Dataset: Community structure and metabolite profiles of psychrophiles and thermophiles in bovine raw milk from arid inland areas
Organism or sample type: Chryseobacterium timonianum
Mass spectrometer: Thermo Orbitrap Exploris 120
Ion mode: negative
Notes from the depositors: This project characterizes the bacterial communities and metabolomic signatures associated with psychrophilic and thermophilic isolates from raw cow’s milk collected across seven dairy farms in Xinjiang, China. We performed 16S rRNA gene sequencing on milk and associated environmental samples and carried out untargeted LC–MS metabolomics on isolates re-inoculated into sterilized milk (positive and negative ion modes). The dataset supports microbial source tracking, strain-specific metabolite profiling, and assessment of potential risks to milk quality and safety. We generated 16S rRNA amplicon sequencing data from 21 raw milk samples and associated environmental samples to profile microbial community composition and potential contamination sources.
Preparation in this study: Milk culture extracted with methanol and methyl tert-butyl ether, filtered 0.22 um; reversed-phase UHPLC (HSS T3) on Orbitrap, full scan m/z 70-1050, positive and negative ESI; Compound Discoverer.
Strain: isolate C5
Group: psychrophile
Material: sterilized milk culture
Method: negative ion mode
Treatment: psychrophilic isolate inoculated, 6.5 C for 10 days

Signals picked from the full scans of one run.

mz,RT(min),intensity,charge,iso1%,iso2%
508.3516,6.98,1.2e5,-,-,-
493.2609,6.99,2.5e5,-,-,-
395.3902,6.99,2.4e5,-,-,-
853.6972,6.99,2.2e5,-,-,-
719.4887,6.99,2.1e5,-,-,-
641.2007,6.99,1.3e5,-,-,-
686.4760,6.99,1.3e5,-,-,-
731.5447,6.99,1.3e5,-,-,-
691.4582,6.99,1.2e5,-,-,-
716.1603,6.99,1.1e5,-,-,-
976.7393,6.99,2.3e5,-,-,-
886.5556,6.99,1.9e5,-,-,-
773.4080,6.99,1.7e5,-,-,-
772.5422,6.99,1.7e5,-,-,-
903.5923,6.99,1.3e5,-,-,-
409.4059,6.99,1.3e5,-,-,-
576.3070,6.99,1.3e5,-,-,-
674.3990,6.99,1.2e5,-,-,-
959.7453,6.99,1.1e5,-,-,-
630.3897,7.00,1.8e5,-,-,-
683.5087,7.00,1.5e5,-,-,-
868.6467,7.00,1.3e5,-,-,-
740.5259,7.00,1.2e5,-,-,-
735.4828,7.01,2.1e5,-,-,-
702.5160,7.01,2.0e5,-,-,-
715.1305,7.01,1.7e5,-,-,-
513.2209,7.01,1.4e5,-,-,-
311.1695,7.01,1.4e5,-,-,-
719.3557,7.01,1.4e5,-,-,-
456.2120,7.01,1.3e5,-,-,-
649.3163,7.02,1.8e5,-,-,-
682.5135,7.02,1.4e5,-,-,-
471.3495,7.03,2.2e5,-,-,-
593.3740,7.03,1.8e5,-,-,-
699.9827,7.03,1.8e5,-,-,-
589.3556,7.03,1.6e5,-,-,-
943.5698,7.03,1.4e5,-,-,-
987.7628,7.03,1.2e5,-,-,-
466.2612,7.03,1.9e5,-,-,-
421.2031,7.03,1.9e5,-,-,-
769.5772,7.04,2.3e5,-,-,-
785.5793,7.04,2.0e5,-,-,-
955.5335,7.04,1.6e5,-,-,-
479.3579,7.04,1.5e5,-,-,-
906.5462,7.04,1.5e5,-,-,-
474.3631,7.04,1.5e5,-,-,-
662.1455,7.04,1.4e5,-,-,-
514.2708,7.04,1.3e5,-,-,-
716.6017,7.04,2.3e5,-,-,-
721.5040,7.04,2.0e5,-,-,-
632.1720,7.04,2.0e5,-,-,-
692.1388,7.04,1.9e5,-,-,-
517.4312,7.04,1.9e5,-,-,-
717.4735,7.04,1.8e5,-,-,-
467.4481,7.04,1.8e5,-,-,-
986.7600,7.04,1.6e5,-,-,-
954.7492,7.04,1.5e5,-,-,-
862.5559,7.04,1.5e5,-,-,-
674.3991,7.04,1.4e5,-,-,-
788.5490,7.04,1.3e5,-,-,-
112.9860,7.04,1.3e5,-,-,-
742.6221,7.04,1.1e5,-,-,-
699.6002,7.04,1.1e5,-,-,-
640.2036,7.05,2.1e5,-,-,-
433.2632,7.05,2.1e5,-,-,-
585.2997,7.05,1.5e5,-,-,-
482.3344,7.05,1.5e5,-,-,-
497.0759,7.05,1.3e5,-,-,-
957.5339,7.05,1.3e5,-,-,-
713.6161,7.05,1.3e5,-,-,-
520.1791,7.05,1.2e5,-,-,-
771.3921,7.05,1.1e5,-,-,-
961.7478,7.05,1.1e5,-,-,-
216.8475,7.05,1.0e5,-,-,-
902.5254,7.05,2.0e5,-,-,-
453.2295,7.05,1.6e5,-,-,-
470.2147,7.05,1.5e5,-,-,-
471.2286,7.05,1.3e5,-,-,-
256.2370,7.05,1.3e5,-,-,-
762.5386,7.05,1.2e5,-,-,-
592.4356,7.06,1.5e5,-,-,-
814.4349,7.06,1.4e5,-,-,-
847.6555,7.06,2.0e5,-,-,-
631.3051,7.06,1.9e5,-,-,-
441.2193,7.06,1.7e5,-,-,-
605.4080,7.06,1.6e5,-,-,-
301.2182,7.06,1.5e5,-,-,-
749.5354,7.06,1.4e5,-,-,-
491.3778,7.06,1.3e5,-,-,-
662.2792,7.06,1.3e5,-,-,-
745.6414,7.06,1.2e5,-,-,-
784.5429,7.06,1.2e5,-,-,-
663.3905,7.06,1.1e5,-,-,-
777.3649,7.06,1.0e5,-,-,-
653.4514,7.07,2.3e5,-,-,-
799.5597,7.07,1.9e5,-,-,-
438.2013,7.07,1.8e5,-,-,-
464.1277,7.07,1.5e5,-,-,-
659.3621,7.07,1.5e5,-,-,-
735.4810,7.07,1.2e5,-,-,-
225.0082,7.07,1.1e5,-,-,-
327.1130,7.07,1.1e5,-,-,-
493.3392,7.07,1.1e5,-,-,-
465.4325,7.07,1.7e5,-,-,-
411.3853,7.07,1.4e5,-,-,-
717.5296,7.08,1.3e5,-,-,-
662.3800,7.08,1.2e5,-,-,-
791.2857,7.08,1.4e5,-,-,-
529.1438,7.09,1.8e5,-,-,-
544.2813,7.09,1.4e5,-,-,-
731.5447,7.09,1.4e5,-,-,-
740.4828,7.09,1.3e5,-,-,-
698.3878,7.09,1.3e5,-,-,-
449.2947,7.09,1.3e5,-,-,-
728.6391,7.09,1.3e5,-,-,-
563.3057,7.09,1.1e5,-,-,-
788.5501,7.09,9.8e4,-,-,-
474.2028,7.09,1.5e5,-,-,-
457.2130,7.09,1.3e5,-,-,-
447.1835,7.09,1.3e5,-,-,-
487.8902,7.09,1.2e5,-,-,-
130.0877,7.10,1.4e5,-,-,-
406.3078,7.10,1.3e5,-,-,-
587.2593,7.10,1.3e5,-,-,-
549.8592,7.10,9.4e4,-,-,-
684.6166,7.11,1.4e5,-,-,-
584.4372,7.11,1.0e5,-,-,-
677.5056,7.12,2.3e5,-,-,-
686.4739,7.12,1.6e5,-,-,-
576.1868,7.12,1.4e5,-,-,-
763.6093,7.12,1.3e5,-,-,-
715.6302,7.12,2.0e5,-,-,-
906.5450,7.12,1.8e5,-,-,-
763.4028,7.12,1.7e5,-,-,-
814.4352,7.12,1.4e5,-,-,-
213.9643,7.12,1.4e5,-,-,-
959.7479,7.12,1.3e5,-,-,-
822.3710,7.12,1.3e5,-,-,-
763.1487,7.12,1.3e5,-,-,-
759.5233,7.12,1.3e5,-,-,-
877.5096,7.12,1.2e5,-,-,-
598.5075,7.12,1.2e5,-,-,-
621.2745,7.12,1.1e5,-,-,-
902.5251,7.13,2.1e5,-,-,-
464.1278,7.13,1.5e5,-,-,-
627.3701,7.13,1.5e5,-,-,-
698.4852,7.13,1.4e5,-,-,-
579.1444,7.13,1.3e5,-,-,-
669.5701,7.13,1.3e5,-,-,-
405.0899,7.13,1.2e5,-,-,-
216.8475,7.13,1.1e5,-,-,-
477.2658,7.13,2.3e5,-,-,-
662.2792,7.13,1.2e5,-,-,-
763.5129,7.13,9.5e4,-,-,-
725.1601,7.13,1.9e5,-,-,-
377.2483,7.13,1.7e5,-,-,-
768.4315,7.13,1.4e5,-,-,-
897.5654,7.13,1.3e5,-,-,-
733.3632,7.13,1.1e5,-,-,-
641.2004,7.14,1.7e5,-,-,-
902.2065,7.14,1.7e5,-,-,-
409.4063,7.14,1.3e5,-,-,-
701.1691,7.14,1.2e5,-,-,-
682.5129,7.14,1.0e5,-,-,-
356.1876,7.14,2.2e5,-,-,-
589.4885,7.14,2.1e5,-,-,-
685.4703,7.14,1.6e5,-,-,-
614.4479,7.14,1.4e5,-,-,-
687.4665,7.14,1.4e5,-,-,-
447.0844,7.14,1.3e5,-,-,-
957.5321,7.14,1.2e5,-,-,-
544.2815,7.14,1.2e5,-,-,-
712.4882,7.15,1.9e5,-,-,-
627.5410,7.15,1.7e5,-,-,-
783.5941,7.15,1.5e5,-,-,-
877.2179,7.15,1.4e5,-,-,-
239.2022,7.15,1.4e5,-,-,-
910.1229,7.15,1.3e5,-,-,-
611.1627,7.15,1.2e5,-,-,-
713.3083,7.15,1.1e5,-,-,-
187.0981,7.16,2.2e5,-,-,-
842.5127,7.16,1.8e5,-,-,-
171.1031,7.16,1.3e5,-,-,-
762.5386,7.16,1.1e5,-,-,-
643.5716,7.16,1.0e5,-,-,-
767.4289,7.17,2.3e5,-,-,-
716.3888,7.17,1.8e5,-,-,-
495.4432,7.17,1.8e5,-,-,-
327.2913,7.17,1.7e5,-,-,-
731.4754,7.17,1.6e5,-,-,-
674.3980,7.17,1.4e5,-,-,-
875.5763,7.17,1.4e5,-,-,-
670.4558,7.17,1.4e5,-,-,-
161.9140,7.17,1.3e5,-,-,-
134.8658,7.17,1.2e5,-,-,-
736.5244,7.17,1.1e5,-,-,-
702.5165,7.18,1.6e5,-,-,-
519.0679,7.18,1.5e5,-,-,-
524.3347,7.18,1.8e5,-,-,-
511.0973,7.18,1.5e5,-,-,-
